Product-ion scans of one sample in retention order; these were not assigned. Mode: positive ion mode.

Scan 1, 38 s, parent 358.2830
{"peak_mz": [80.9488, 81.0707, 95.0864, 107.0862, 109.1020, 121.1021, 135.1177, 161.1324, 162.1367, 215.1806, 216.1839, 222.1588, 248.1723, 254.8214, 262.1896, 322.2619, 358.2825],
 "abundance": [163, 102, 178, 72, 98, 82, 95, 70, 90, 81, 111, 78, 80, 70, 73, 88, 1000]}

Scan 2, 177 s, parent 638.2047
{"peak_mz": [250.3149, 522.2329, 540.2373, 558.2492],
 "abundance": [59, 72, 591, 1000]}

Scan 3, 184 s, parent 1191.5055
{"peak_mz": [50.9704, 121.1020, 126.0223, 199.1487, 208.0642, 209.1330, 227.1431, 227.1797, 241.1962, 319.2420, 337.2525, 433.1089, 462.2679, 480.2780, 593.8160, 777.9604],
 "abundance": [55, 94, 395, 68, 150, 219, 139, 81, 117, 188, 337, 67, 1000, 319, 76, 86]}

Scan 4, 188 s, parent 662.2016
{"peak_mz": [64.0808, 67.0961, 117.1505, 157.0491, 176.8777, 271.1058, 283.9077, 542.2529],
 "abundance": [53, 49, 63, 60, 66, 60, 61, 1000]}

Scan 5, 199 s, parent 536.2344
{"peak_mz": [80.9486, 82.9453, 148.0041, 214.9803, 283.0488, 327.7854, 330.2636, 393.2401, 411.2516, 457.1492, 500.2169, 518.2271, 536.2353],
 "abundance": [42, 28, 165, 25, 26, 30, 26, 53, 401, 27, 103, 98, 1000]}

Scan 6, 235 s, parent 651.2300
{"peak_mz": [78.8918, 80.9485, 337.8209, 518.2238, 536.2366, 575.8271, 615.7610],
 "abundance": [56, 73, 74, 113, 1000, 72, 80]}

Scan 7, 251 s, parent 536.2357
{"peak_mz": [80.9484, 148.0038, 347.4129, 366.7639, 411.2511, 500.2112, 518.2210, 536.2357],
 "abundance": [65, 316, 34, 45, 539, 114, 80, 1000]}

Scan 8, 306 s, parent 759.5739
{"peak_mz": [60.0816, 86.0971, 87.1003, 104.1074, 125.0001, 184.0736, 185.0771],
 "abundance": [23, 116, 13, 12, 48, 1000, 134]}

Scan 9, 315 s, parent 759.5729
{"peak_mz": [60.0816, 86.0971, 87.1004, 125.0001, 184.0736, 185.0771],
 "abundance": [25, 115, 13, 46, 1000, 130]}

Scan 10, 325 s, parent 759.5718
{"peak_mz": [60.0816, 86.0971, 87.1004, 104.1076, 125.0001, 184.0736, 185.0771],
 "abundance": [26, 111, 13, 11, 52, 1000, 125]}

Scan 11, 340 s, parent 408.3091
{"peak_mz": [81.0192, 94.0270, 95.0349, 108.0425, 113.0089, 122.0580, 127.0244, 136.0735, 138.0529, 150.0892, 152.0687, 164.1049, 178.1206, 192.1364, 206.1519, 220.1682, 221.1751, 236.1624, 248.1623, 250.1781, 266.1730, 362.3021],
 "abundance": [1000, 347, 21, 89, 56, 59, 21, 99, 20, 117, 22, 131, 126, 95, 127, 39, 115, 153, 56, 695, 155, 38]}

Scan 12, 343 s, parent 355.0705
{"peak_mz": [73.0475, 79.0218, 80.9486, 81.0009, 82.9456, 90.9773, 91.0580, 93.0372, 114.0738, 123.0419, 137.0576, 158.9640, 181.0839, 209.0789, 218.9202, 266.9997, 267.1205, 268.9786, 285.0100, 303.0205, 308.0260, 355.0705],
 "abundance": [155, 17, 17, 17, 122, 124, 1000, 40, 271, 55, 19, 42, 19, 25, 23, 17, 28, 135, 421, 254, 15, 441]}

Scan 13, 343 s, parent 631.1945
{"peak_mz": [73.0476, 91.0580, 93.0549, 114.0738, 167.0553, 223.0640, 224.0645, 225.0435, 225.0607, 285.0088, 286.0102, 287.0069, 299.0582, 300.0615, 301.0598, 355.0710, 356.0711, 357.0684, 358.0688, 362.0266, 373.1024, 376.0797],
 "abundance": [194, 1000, 145, 197, 139, 310, 208, 133, 161, 159, 197, 208, 139, 199, 189, 186, 427, 476, 515, 160, 175, 134]}

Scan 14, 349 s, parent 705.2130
{"peak_mz": [73.0476, 91.0580, 114.0738, 167.0557, 223.0640, 224.0644, 225.0430, 285.0087, 286.0098, 287.0076, 299.0602, 300.0620, 301.0597, 355.0705, 356.0708, 357.0685, 358.0689, 359.0287, 360.0291, 361.0269, 362.0273, 432.0873],
 "abundance": [172, 1000, 218, 253, 275, 160, 168, 167, 144, 177, 227, 239, 214, 216, 326, 315, 274, 149, 226, 258, 177, 124]}

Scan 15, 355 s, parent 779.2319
{"peak_mz": [73.0476, 91.0580, 114.0738, 167.0557, 223.0639, 225.0433, 285.0092, 286.0098, 287.0076, 299.0611, 300.0623, 301.0598, 302.0602, 355.0702, 356.0712, 357.0687, 358.0690, 359.0287, 360.0288, 361.0272, 362.0274, 372.1023],
 "abundance": [182, 1000, 230, 254, 194, 132, 194, 150, 135, 335, 301, 286, 113, 227, 284, 307, 213, 155, 192, 194, 113, 100]}

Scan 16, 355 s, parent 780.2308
{"peak_mz": [73.0476, 91.0580, 93.0548, 114.0739, 167.0558, 223.0640, 225.0621, 285.0092, 287.0073, 299.0599, 300.0622, 301.0598, 355.0702, 356.0710, 357.0686, 358.0684, 359.0682, 360.0291, 361.0270, 373.1017, 375.0785, 431.0875],
 "abundance": [194, 1000, 154, 167, 241, 200, 138, 158, 212, 237, 219, 385, 187, 195, 471, 172, 136, 129, 273, 147, 115, 104]}

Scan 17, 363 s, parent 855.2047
{"peak_mz": [73.0476, 91.0580, 93.0548, 114.0738, 167.0557, 285.0105, 287.0071, 288.0082, 299.0608, 300.0616, 301.0590, 302.0606, 355.0702, 356.0705, 357.0694, 358.0687, 359.0275, 359.0671, 360.0291, 361.0262, 362.0280, 855.2026],
 "abundance": [190, 1000, 189, 159, 150, 137, 195, 112, 207, 240, 248, 131, 131, 254, 354, 232, 131, 141, 120, 204, 128, 223]}

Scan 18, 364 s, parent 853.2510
{"peak_mz": [73.0476, 91.0580, 93.0548, 114.0738, 167.0557, 223.0636, 225.0430, 285.0096, 286.0095, 287.0078, 299.0614, 300.0625, 301.0600, 355.0704, 356.0709, 357.0686, 358.0693, 359.0289, 360.0291, 361.0272, 362.0267, 373.0871],
 "abundance": [178, 1000, 99, 212, 241, 151, 151, 216, 154, 127, 312, 216, 199, 298, 316, 324, 151, 176, 180, 163, 94, 94]}

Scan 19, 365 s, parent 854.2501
{"peak_mz": [73.0476, 91.0580, 93.0547, 114.0734, 167.0556, 223.0647, 225.0430, 285.0084, 286.0109, 287.0084, 299.0613, 300.0636, 301.0600, 355.0706, 356.0704, 357.0682, 358.0671, 359.0286, 360.0295, 361.0279, 362.0269, 373.0960],
 "abundance": [169, 1000, 188, 193, 221, 133, 133, 199, 125, 196, 243, 176, 300, 284, 271, 489, 146, 171, 142, 266, 124, 108]}

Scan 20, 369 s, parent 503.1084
{"peak_mz": [73.0476, 90.9773, 91.0580, 114.0738, 149.0451, 162.9980, 167.0556, 190.0716, 221.0844, 225.0432, 230.9853, 239.0953, 281.0508, 283.0306, 299.0620, 322.0772, 342.9969, 344.9769, 359.0292, 367.9920, 415.0368, 447.3473],
 "abundance": [88, 14, 423, 84, 242, 56, 717, 51, 44, 15, 15, 145, 115, 90, 1000, 26, 16, 210, 105, 32, 111, 13]}

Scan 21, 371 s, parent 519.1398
{"peak_mz": [73.0476, 91.0580, 93.0373, 114.0737, 149.0451, 167.0557, 190.0716, 221.0845, 223.0638, 225.0433, 239.0952, 266.9995, 281.0512, 283.0309, 299.0620, 322.0784, 344.9767, 359.0291, 367.9926, 415.0371],
 "abundance": [65, 318, 13, 72, 166, 471, 36, 25, 43, 60, 96, 13, 107, 89, 1000, 28, 163, 74, 25, 73]}

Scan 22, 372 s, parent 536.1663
{"peak_mz": [73.0476, 91.0580, 114.0736, 149.0450, 167.0556, 190.0716, 221.0845, 223.0639, 225.0430, 227.0222, 239.0951, 281.0510, 283.0305, 297.0826, 299.0620, 322.0781, 344.9767, 359.0289, 415.0370, 503.1082],
 "abundance": [110, 165, 11, 161, 365, 13, 28, 48, 46, 10, 83, 110, 53, 10, 1000, 11, 127, 77, 103, 24]}

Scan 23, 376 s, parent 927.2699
{"peak_mz": [73.0475, 91.0580, 92.0568, 114.0737, 167.0557, 223.0638, 225.0431, 285.0097, 286.0090, 287.0073, 299.0611, 300.0618, 301.0603, 355.0702, 356.0710, 357.0682, 358.0680, 359.0282, 360.0292, 361.0266, 372.1023, 374.0796],
 "abundance": [155, 1000, 96, 181, 231, 116, 131, 208, 115, 95, 290, 189, 136, 326, 274, 217, 106, 199, 190, 206, 106, 91]}

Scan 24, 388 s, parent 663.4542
{"peak_mz": [57.0707, 147.1168, 251.0467, 307.1101, 327.0782, 383.1410, 439.2036, 495.2664, 551.3290, 607.3918, 663.4555],
 "abundance": [220, 24, 25, 16, 289, 512, 680, 1000, 446, 196, 26]}

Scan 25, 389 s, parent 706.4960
{"peak_mz": [57.0708, 80.9486, 90.9771, 123.0412, 147.1170, 162.9976, 226.9513, 230.9877, 251.0472, 268.0496, 298.9734, 327.0787, 383.0943, 383.1412, 439.2037, 495.2664, 496.2705, 497.2664, 551.3292, 607.3920, 663.4548],
 "abundance": [140, 14, 11, 10, 18, 20, 14, 11, 13, 11, 25, 133, 20, 352, 630, 1000, 20, 11, 470, 355, 172]}

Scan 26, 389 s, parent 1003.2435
{"peak_mz": [73.0475, 91.0580, 92.0570, 93.0547, 114.0738, 167.0556, 225.0428, 227.0407, 285.0101, 286.0107, 287.0084, 299.0603, 300.0630, 301.0597, 355.0709, 356.0695, 357.0689, 358.0674, 359.0667, 360.0297, 361.0260, 362.0261],
 "abundance": [161, 1000, 101, 175, 229, 183, 103, 86, 159, 83, 85, 217, 191, 269, 237, 152, 265, 176, 102, 134, 212, 86]}

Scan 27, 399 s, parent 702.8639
{"peak_mz": [59.0500, 90.9772, 123.0421, 158.9643, 226.9518, 294.9397, 362.9267, 430.9138],
 "abundance": [31, 491, 16, 589, 1000, 58, 151, 34]}

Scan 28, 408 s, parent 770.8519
{"peak_mz": [90.9772, 158.9643, 226.9518, 294.9398, 362.9269, 430.9155],
 "abundance": [434, 530, 1000, 46, 168, 76]}

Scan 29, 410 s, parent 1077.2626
{"peak_mz": [73.0475, 91.0580, 92.0571, 93.0548, 114.0740, 167.0557, 225.0446, 226.9510, 285.0107, 299.0612, 300.0620, 301.0601, 355.0699, 356.0696, 357.0700, 358.0688, 359.0292, 360.0286, 361.0265, 375.0788, 430.0882, 431.0900],
 "abundance": [154, 1000, 101, 137, 151, 306, 120, 97, 166, 246, 243, 202, 174, 197, 314, 144, 207, 156, 172, 104, 92, 108]}

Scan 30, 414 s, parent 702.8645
{"peak_mz": [90.9773, 158.9643, 226.9518, 294.9391, 362.9267, 430.9152, 522.5251],
 "abundance": [476, 570, 1000, 50, 156, 33, 17]}

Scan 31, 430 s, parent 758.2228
{"peak_mz": [73.0475, 91.0580, 114.0737, 149.0450, 167.0556, 221.0846, 225.0431, 227.0225, 239.0951, 281.0511, 283.0308, 285.0099, 299.0620, 322.0774, 342.9973, 344.9768, 355.0703, 359.0288, 373.0801, 415.0366, 429.0890, 503.1082],
 "abundance": [94, 521, 104, 150, 452, 85, 208, 38, 287, 102, 42, 71, 1000, 29, 31, 104, 113, 334, 28, 83, 78, 28]}

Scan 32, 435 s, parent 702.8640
{"peak_mz": [90.9772, 158.9643, 226.9518, 294.9391, 362.9264, 430.9135],
 "abundance": [469, 594, 1000, 45, 147, 31]}

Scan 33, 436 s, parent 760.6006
{"peak_mz": [73.0476, 80.9486, 86.0971, 90.9772, 91.0580, 125.0002, 149.0446, 158.9643, 167.0556, 184.0736, 216.9231, 225.0438, 226.9519, 239.0951, 299.0621, 300.0625, 301.0596, 352.8975, 359.0291, 361.0261, 420.8849, 692.6170],
 "abundance": [36, 115, 104, 172, 188, 52, 39, 193, 124, 1000, 232, 52, 334, 58, 197, 82, 120, 66, 60, 62, 41, 126]}

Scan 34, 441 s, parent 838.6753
{"peak_mz": [90.9773, 158.9644, 203.0521, 226.9518, 294.9390, 362.9271, 430.9142, 838.6763],
 "abundance": [323, 452, 14, 1000, 34, 186, 124, 77]}

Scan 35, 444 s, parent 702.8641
{"peak_mz": [90.9773, 158.9643, 226.9518, 294.9391, 362.9267, 430.9143],
 "abundance": [485, 572, 1000, 43, 154, 35]}

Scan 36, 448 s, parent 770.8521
{"peak_mz": [90.9773, 158.9643, 226.9518, 294.9391, 362.9266, 430.9150],
 "abundance": [441, 529, 1000, 36, 177, 64]}

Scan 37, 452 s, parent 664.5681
{"peak_mz": [57.0708, 81.0707, 82.0658, 90.9773, 108.0427, 109.0505, 122.0581, 136.0739, 158.9648, 226.9524, 238.2539, 250.2532, 264.2691, 268.2646, 334.3086, 360.3261, 362.3057, 432.3806, 440.2094, 496.2708, 600.5692, 664.5678],
 "abundance": [15, 16, 15, 18, 17, 25, 27, 16, 24, 21, 18, 332, 66, 26, 26, 19, 17, 37, 14, 16, 344, 1000]}

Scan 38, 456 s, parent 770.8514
{"peak_mz": [90.9773, 158.9643, 226.9518, 294.9402, 362.9268, 430.9145],
 "abundance": [417, 562, 1000, 36, 194, 77]}

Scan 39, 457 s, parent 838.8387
{"peak_mz": [90.9773, 158.9643, 226.9518, 294.9400, 362.9268, 430.9138, 459.1659, 498.9043],
 "abundance": [340, 450, 1000, 37, 180, 127, 10, 10]}

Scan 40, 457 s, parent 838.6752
{"peak_mz": [90.9772, 158.9643, 226.9518, 294.9385, 362.9268, 430.9146, 498.8987, 838.6768],
 "abundance": [335, 458, 1000, 44, 189, 121, 15, 70]}

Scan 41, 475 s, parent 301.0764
{"peak_mz": [63.0696, 71.9671, 80.9490, 84.9604, 134.1412, 146.1366, 176.0007, 197.8911, 208.8839, 226.8940, 236.8780, 236.9195, 253.8815, 254.8885, 254.9299, 259.8934, 273.1446, 275.9267, 277.9036, 301.0757],
 "abundance": [40, 43, 41, 146, 40, 42, 51, 49, 234, 479, 728, 97, 140, 1000, 80, 140, 59, 73, 219, 548]}

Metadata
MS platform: Q Exactive
Run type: blank
Data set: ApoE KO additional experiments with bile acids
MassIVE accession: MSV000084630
